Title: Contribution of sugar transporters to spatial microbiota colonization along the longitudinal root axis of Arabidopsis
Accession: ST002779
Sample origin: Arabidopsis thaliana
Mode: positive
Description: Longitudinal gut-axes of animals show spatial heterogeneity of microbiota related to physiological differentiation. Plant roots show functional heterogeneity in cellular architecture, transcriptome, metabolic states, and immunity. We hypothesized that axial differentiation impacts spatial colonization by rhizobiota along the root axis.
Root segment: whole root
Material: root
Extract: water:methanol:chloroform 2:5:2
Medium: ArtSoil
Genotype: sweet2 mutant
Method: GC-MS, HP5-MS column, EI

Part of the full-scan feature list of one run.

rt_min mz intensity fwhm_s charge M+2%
14.01 375.1 4.6e4 2 1 19
14.01 211.0 2.8e4 2 1 19
14.08 258.2 4.8e4 2 1 6
14.29 73.1 2.0e5 2 1 -
14.29 173.0 1.3e5 2 1 6
14.29 157.0 9.2e4 2 1 7
14.29 316.1 8.4e4 2 1 12
14.29 290.1 4.3e4 2 1 12
14.29 129.0 3.5e4 2 - -
14.29 133.0 2.7e4 2 - -
14.32 245.1 1.0e5 5 - -
14.51 173.0 2.6e4 2 1 -
14.53 217.1 1.3e5 2 1 -
14.53 307.1 1.0e5 2 1 14
14.53 103.1 1.0e5 2 1 6
14.59 205.1 7.7e4 2 1 14
14.59 275.1 4.7e4 2 1 -
14.59 219.1 3.9e4 2 - -
14.59 247.1 3.4e4 2 1 10
14.59 292.1 3.4e4 2 1 15
14.59 305.1 2.6e4 2 - -
14.59 217.1 1.3e5 3 1 -
14.59 133.0 4.0e4 2 - -
14.59 157.0 3.4e4 2 - -
14.59 204.1 3.3e4 2 - -
14.59 117.0 2.8e4 2 - -
14.60 73.1 6.3e5 2 1 -
14.60 147.1 3.7e5 2 1 9
14.60 188.1 3.1e5 2 - -
14.60 187.1 2.3e5 2 - -
14.60 189.1 1.7e5 2 - -
14.60 100.0 1.5e5 2 - -
14.60 201.1 1.2e5 2 - -
14.60 261.1 1.1e5 2 1 16
14.60 146.1 7.8e4 2 - -
14.60 171.1 7.6e4 2 - -
14.60 173.1 6.6e4 2 - -
14.60 190.1 5.0e4 2 - -
14.60 130.0 4.7e4 2 - -
14.60 131.0 4.3e4 2 - -
